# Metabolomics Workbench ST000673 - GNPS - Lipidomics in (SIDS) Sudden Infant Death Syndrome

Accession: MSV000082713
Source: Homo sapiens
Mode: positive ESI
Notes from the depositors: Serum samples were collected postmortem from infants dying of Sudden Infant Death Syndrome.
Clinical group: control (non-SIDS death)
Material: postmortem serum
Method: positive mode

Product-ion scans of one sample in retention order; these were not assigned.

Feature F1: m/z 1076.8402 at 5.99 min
542.4879;5.76
666.4785;17.38
725.5529;100.00
726.5544;14.70
1076.8336;55.81

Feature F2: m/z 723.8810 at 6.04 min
86.0981;6.69
264.2678;9.14
265.2705;5.17
280.2632;20.04
281.2628;6.35
308.2959;5.36
346.0105;7.50
462.7966;12.35
463.3013;9.99
463.7906;5.79
502.4968;69.83
503.4968;53.45
504.4980;19.49
520.5040;70.26
521.5111;56.90
522.5125;21.23
523.5194;10.06
540.4716;12.78
542.4896;50.65
543.4924;26.50
582.4949;7.37
653.4327;8.12
657.4267;5.01
664.4716;12.60
666.4803;100.00
667.4835;41.35
682.4402;27.77
683.4484;21.73
693.0122;21.88
693.5071;40.54
694.0099;61.80
694.5115;36.07
723.8799;89.44

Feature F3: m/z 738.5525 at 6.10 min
184.0737;4.11
542.4880;13.26
568.5068;16.05
597.4914;10.95
666.4780;27.42
692.4976;23.38
725.5551;100.00
726.5664;4.98

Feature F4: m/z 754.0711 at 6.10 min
184.0715;67.89
500.3198;4.62
542.4891;21.00
568.5020;15.34
569.5012;5.50
569.5181;5.88
570.5143;38.89
573.4685;3.43
595.4485;4.07
621.4777;7.62
666.4758;23.89
667.4852;4.93
681.4662;6.22
692.4832;9.51
692.5148;7.31
693.4910;5.96
694.5015;35.89
694.5405;8.06
695.5027;27.97
703.5712;65.22
704.5812;8.96
706.5228;15.94
707.5375;12.25
708.5464;9.31
725.5549;100.00
726.5461;3.85
726.5770;5.14
728.5025;12.01
728.5289;5.25
729.5334;5.15
729.5861;18.67
729.6173;10.83
745.4576;7.16
745.4806;4.34
751.5646;50.43
752.5675;7.63

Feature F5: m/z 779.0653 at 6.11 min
146.9795;9.97
184.0726;67.53
568.5094;10.01
569.5122;11.85
574.4806;8.93
595.4629;39.30
596.4668;50.00
616.1725;9.78
617.1661;7.13
621.4899;6.94
622.4849;16.02
623.4927;5.78
630.5485;5.81
692.4997;29.30
693.4743;6.43
693.5104;12.97
694.5001;18.84
706.5246;8.88
707.5469;7.18
719.2478;7.12
719.4647;44.58
720.4608;47.95
720.4808;24.71
728.5261;13.18
729.5020;11.33
729.5836;25.11
730.5894;10.42
747.4867;5.62
748.0356;11.49
751.5708;67.62
752.5714;100.00
753.5813;23.17
756.5641;6.36
757.5482;8.73
758.5554;12.27
776.5549;5.73

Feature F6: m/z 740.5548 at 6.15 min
184.0729;30.30
557.5032;4.24
568.5026;10.24
569.5151;3.50
599.4995;100.00
669.4481;3.28
681.4952;9.90
692.4922;17.39
693.4993;5.82
723.4291;3.69
728.5159;25.12
729.5219;15.23
729.5886;32.18
730.5851;4.81

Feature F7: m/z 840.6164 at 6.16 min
184.0727;11.18
655.5536;16.46
782.5657;100.00

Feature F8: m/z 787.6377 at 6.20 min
184.0721;40.35
207.9980;8.68
580.5360;4.85
668.4907;3.61
727.5672;29.55
729.5847;100.00

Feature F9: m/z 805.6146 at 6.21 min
184.0718;25.66
621.4748;1.58
622.4907;4.47
706.5262;1.11
732.5493;3.21
745.4813;0.82
746.4782;8.05
769.4714;0.88
782.5666;6.00
787.6044;1.13
805.6140;100.00

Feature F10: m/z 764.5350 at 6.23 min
579.5311;96.29
623.4995;100.00
764.5242;68.95

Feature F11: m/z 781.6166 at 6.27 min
184.0734;49.51
185.0750;3.54
579.5408;5.73
623.4916;1.57
696.4758;1.54
697.4432;1.78
732.5397;3.89
733.5435;9.79
734.5479;2.00
754.5370;3.92
755.5270;6.82
756.5618;2.82
764.5401;2.49
770.4534;1.67
771.4756;1.88
781.6117;100.00

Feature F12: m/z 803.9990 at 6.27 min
125.0051;3.27
146.9827;4.24
184.0725;97.59
185.0763;11.30
599.4916;9.00
621.4789;59.44
621.5178;4.17
717.5810;15.69
745.4698;73.56
782.5609;63.92
783.5679;100.00
784.5574;12.63
784.5804;29.78
802.0123;13.03
